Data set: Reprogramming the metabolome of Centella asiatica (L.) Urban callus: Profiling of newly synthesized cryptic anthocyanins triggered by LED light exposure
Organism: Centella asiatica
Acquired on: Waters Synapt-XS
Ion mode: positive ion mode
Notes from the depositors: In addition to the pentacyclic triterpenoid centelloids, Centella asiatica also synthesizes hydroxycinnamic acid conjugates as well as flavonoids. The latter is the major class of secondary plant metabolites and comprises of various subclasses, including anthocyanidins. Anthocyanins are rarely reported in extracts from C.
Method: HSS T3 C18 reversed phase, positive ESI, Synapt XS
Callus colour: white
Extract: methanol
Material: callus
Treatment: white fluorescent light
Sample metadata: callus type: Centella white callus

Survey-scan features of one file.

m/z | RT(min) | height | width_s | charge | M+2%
287.081 | 7.08 | 3.5e2 | 3 | - | -
358.194 | 7.08 | 1.9e2 | 3 | - | -
200.007 | 7.09 | 4.3e2 | 26 | - | -
509.222 | 7.09 | 3.6e2 | 3 | - | -
509.240 | 7.09 | 2.4e2 | 2 | - | -
345.177 | 7.10 | 2.3e2 | 1 | - | -
330.195 | 7.11 | 3.8e2 | 3 | - | -
441.272 | 7.11 | 2.4e2 | 2 | - | -
1069.334 | 7.11 | 2.0e2 | 2 | - | -
265.181 | 7.11 | 4.5e2 | 3 | - | -
211.164 | 7.11 | 2.9e2 | 3 | - | -
376.194 | 7.12 | 2.7e2 | 2 | - | -
346.145 | 7.13 | 2.9e2 | 3 | - | -
1069.314 | 7.14 | 3.5e2 | 5 | - | -
697.224 | 7.14 | 2.3e2 | 1 | - | -
346.139 | 7.14 | 3.0e2 | 3 | - | -
638.211 | 7.15 | 3.0e2 | 3 | 1 | 18
434.170 | 7.15 | 2.3e2 | 3 | - | -
360.154 | 7.15 | 2.0e2 | 3 | - | -
641.200 | 7.15 | 4.7e2 | 3 | 1 | -
783.211 | 7.15 | 3.4e2 | 3 | - | -
360.159 | 7.15 | 2.2e2 | 1 | - | -
280.126 | 7.16 | 2.4e2 | 2 | - | -
158.976 | 7.16 | 2.4e2 | 18 | - | -
1069.359 | 7.16 | 2.1e2 | 3 | - | -
229.175 | 7.16 | 6.4e2 | 3 | - | -
1069.331 | 7.16 | 3.4e2 | 4 | - | -
190.109 | 7.16 | 2.2e2 | 2 | - | -
280.122 | 7.17 | 3.5e2 | 3 | - | -
187.144 | 7.17 | 2.3e2 | 8 | - | -
378.256 | 7.17 | 2.1e2 | 2 | - | -
378.245 | 7.18 | 3.2e2 | 4 | - | -
312.141 | 7.18 | 2.9e2 | 3 | - | -
244.156 | 7.18 | 2.6e2 | 2 | - | -
412.130 | 7.18 | 2.0e2 | 3 | - | -
327.174 | 7.18 | 1.9e2 | 2 | - | -
312.133 | 7.19 | 3.6e2 | 3 | - | -
535.153 | 7.19 | 2.3e2 | 8 | - | -
467.162 | 7.19 | 5.7e2 | 3 | - | -
401.143 | 7.19 | 5.3e2 | 3 | - | -
